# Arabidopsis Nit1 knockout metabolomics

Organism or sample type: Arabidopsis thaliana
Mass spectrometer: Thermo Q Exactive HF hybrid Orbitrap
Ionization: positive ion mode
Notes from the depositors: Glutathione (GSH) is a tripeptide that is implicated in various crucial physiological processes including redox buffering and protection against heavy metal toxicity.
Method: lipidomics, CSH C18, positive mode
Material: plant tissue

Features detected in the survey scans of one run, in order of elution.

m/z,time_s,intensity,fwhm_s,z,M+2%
177.164,462,5.3e5,3,-,-
669.561,462,4.9e5,2,-,-
308.208,462,4.8e5,50,-,-
214.080,463,1.7e6,23,-,-
214.102,463,1.4e6,18,-,-
160.023,463,6.6e5,4,-,-
214.074,463,6.3e5,18,-,-
141.001,463,4.2e6,22,-,-
892.244,464,7.9e5,4,1,61
630.598,464,3.2e6,3,1,14
279.153,464,6.8e5,3,-,-
882.029,464,6.3e5,3,2,-
214.071,464,4.7e5,12,-,-
448.841,465,1.2e6,4,2,-
162.149,465,7.6e5,4,-,-
162.153,465,4.9e5,3,-,-
896.674,465,4.8e5,5,1,-
895.035,465,4.4e5,4,2,-
628.589,465,6.2e5,3,1,-
653.564,465,1.7e6,3,1,14
633.544,465,1.0e6,3,1,8
705.564,465,6.7e5,3,1,-
800.730,466,1.1e6,4,1,24
646.593,466,8.8e5,5,1,-
700.608,466,7.2e5,5,-,-
805.684,466,7.0e5,5,1,-
214.102,468,1.3e6,11,-,-
214.106,468,5.9e5,11,-,-
816.672,468,4.5e5,4,1,-
835.643,469,2.3e6,4,1,18
789.617,469,7.3e5,4,1,21
722.646,469,7.0e5,4,1,-
821.628,469,6.5e5,4,-,-
785.664,469,5.3e5,3,1,-
830.688,469,2.1e6,4,1,17
395.368,469,7.7e5,6,1,-
163.133,470,1.9e6,24,-,-
236.074,470,9.9e5,38,-,-
775.680,470,1.3e6,4,1,18
694.673,470,4.9e5,5,1,-
770.724,471,9.9e5,4,1,14
397.383,472,4.6e6,3,1,4
690.638,472,2.2e6,4,1,13
782.645,472,2.0e6,4,1,-
1002.775,472,1.0e6,3,1,26
575.504,472,8.2e5,3,1,-
425.290,472,5.1e5,3,-,-
765.618,472,5.0e5,4,-,-
787.601,472,4.6e5,5,-,-
813.622,472,1.5e6,3,1,20
854.665,472,1.2e6,3,1,-
632.598,472,1.0e6,3,1,-
1032.841,472,5.3e5,14,1,-
680.656,473,1.7e6,4,1,15
595.473,473,1.3e6,4,1,-
597.488,473,1.0e6,4,1,-
747.608,473,9.9e5,6,1,-
586.593,473,9.9e5,4,1,15
409.383,473,9.1e5,4,1,-
551.555,473,7.5e5,4,1,-
702.638,473,5.1e5,4,1,-
212.238,473,4.4e5,4,-,-
715.640,473,4.9e5,5,1,-
896.674,474,9.5e5,4,-,-
808.549,474,4.7e5,8,-,-
957.272,476,4.7e6,3,1,84
226.561,476,3.8e6,3,1,-
933.272,476,3.5e6,4,-,-
934.270,476,3.5e6,3,1,43
226.811,476,3.5e6,3,-,-
227.061,476,3.2e6,3,2,-
907.344,476,3.0e6,2,1,47
710.667,476,3.0e6,6,1,-
907.366,476,2.9e6,2,1,48
784.661,476,2.8e6,3,1,16
226.568,476,2.6e6,2,-,-
226.818,476,2.3e6,2,2,-
732.647,476,2.2e6,2,1,-
227.068,476,2.0e6,2,2,-
227.310,476,1.8e6,3,2,-
789.617,476,1.5e6,2,1,-
907.155,476,1.5e6,4,-,-
892.240,476,1.4e6,3,1,49
908.153,476,1.4e6,4,1,-
891.238,476,1.4e6,3,-,-
749.624,476,1.0e6,6,-,-
350.255,476,9.6e5,29,-,-
977.340,476,9.4e5,4,1,-
976.336,476,8.1e5,3,-,-
191.071,476,7.8e5,3,-,-
285.010,476,5.9e5,4,-,-
304.209,476,7.3e5,5,-,-
171.149,477,5.8e5,62,-,-
414.270,477,5.3e5,6,-,-
302.145,478,1.4e6,7,1,-
842.664,479,9.1e5,4,1,-
226.952,479,5.3e5,6,-,-
317.115,479,4.4e5,6,-,-
413.267,479,1.9e6,7,-,-
636.573,480,9.7e5,4,1,-
878.521,480,5.8e5,5,-,-
149.020,480,5.5e5,3,-,-
922.733,481,2.7e6,3,1,20
609.525,481,4.5e5,4,1,-
900.751,481,2.5e6,6,1,21
209.081,481,9.8e5,6,-,-
879.022,481,9.5e5,3,2,-
623.682,481,7.5e5,4,1,-
131.163,482,2.1e6,5,-,-
784.661,483,1.9e6,4,1,18
862.693,483,8.8e5,3,1,-
1022.788,483,8.1e5,3,1,24
702.640,484,5.4e5,2,1,-
197.081,484,5.3e5,4,-,-
625.577,484,4.6e6,3,1,12
670.636,484,1.9e6,4,1,-
160.648,484,1.1e6,3,-,-
669.615,484,1.0e6,3,-,-
883.037,484,9.7e5,3,2,-
151.889,484,7.0e5,3,-,-
160.652,484,6.8e5,3,-,-
214.106,484,6.0e5,22,-,-
712.682,484,5.7e5,2,1,-
383.368,485,4.0e6,3,1,3
830.689,485,3.3e6,4,1,20
819.627,485,2.7e6,4,1,15
663.533,485,2.0e6,5,1,13
823.643,485,1.5e6,6,1,18
844.704,485,1.0e6,5,-,-
715.547,485,8.9e5,5,1,-
705.518,485,5.0e5,7,1,41
160.899,485,4.9e5,3,-,-
161.887,485,4.6e5,4,-,-
395.368,486,9.1e5,4,1,-
423.399,486,7.3e5,4,1,-
401.290,486,5.0e5,4,-,-
214.102,486,1.4e6,18,-,-
835.644,487,1.4e6,3,1,-
749.625,487,1.2e6,3,1,-
760.661,487,8.9e5,5,1,-
765.618,487,7.9e5,4,1,-
845.707,487,6.6e5,5,1,-
856.704,487,5.9e5,3,1,-
167.034,487,5.2e5,13,-,-
849.660,488,5.8e5,5,-,-
708.630,489,8.2e5,4,1,-
414.270,489,5.1e5,5,-,-
730.650,489,6.3e5,10,1,-
413.267,490,1.9e6,6,-,-
951.727,490,5.6e5,5,1,32
226.952,491,5.4e5,8,-,-
722.630,492,4.6e5,4,-,-
425.378,492,6.3e5,4,1,-
966.264,493,1.0e6,3,1,81
710.646,493,6.1e5,4,1,-
214.102,494,1.3e6,4,-,-
688.641,494,4.7e6,4,1,15
846.294,494,1.4e6,4,1,78
599.503,495,7.3e5,3,1,-
595.472,495,7.2e5,3,-,-
684.615,495,6.0e5,3,1,-
597.489,496,4.1e6,3,1,-
835.713,496,2.2e6,4,1,-
646.614,496,1.8e6,3,1,-
399.390,496,1.1e6,4,-,-
858.685,496,8.5e5,2,-,-
694.636,496,4.8e5,4,-,-
383.368,496,4.8e5,2,-,-
978.775,496,4.4e5,3,1,-
695.614,497,3.2e6,4,1,23
401.290,497,3.0e6,4,1,-
425.378,497,2.8e6,4,1,-
839.666,497,1.8e6,5,-,-
663.608,497,1.6e6,4,1,17
878.662,497,6.3e5,5,1,-
208.172,497,5.1e5,3,-,-
295.227,497,4.5e5,3,-,-
768.724,497,1.0e6,3,1,-
163.148,497,4.4e5,3,-,-
268.219,498,1.3e6,2,2,-
214.102,498,1.2e6,2,-,-
479.393,498,6.3e5,10,-,-
858.722,498,4.6e6,5,-,-
582.439,498,3.9e6,4,-,-
553.441,498,2.5e6,4,1,11
413.321,498,8.9e5,4,-,-
134.359,498,6.5e5,4,-,-
595.489,498,5.5e5,2,-,-
134.362,498,4.8e5,4,-,-
243.211,498,4.6e5,7,-,-
134.107,498,4.6e5,4,-,-
392.340,498,4.5e5,4,-,-
260.246,499,6.0e5,4,-,-
717.010,499,5.0e5,4,-,-
741.750,499,4.5e5,4,-,-
341.321,499,4.7e6,5,1,-
477.446,499,4.6e6,4,1,12
217.195,499,3.7e6,4,1,-
149.133,499,3.5e6,4,1,-
179.420,499,3.1e6,5,-,-
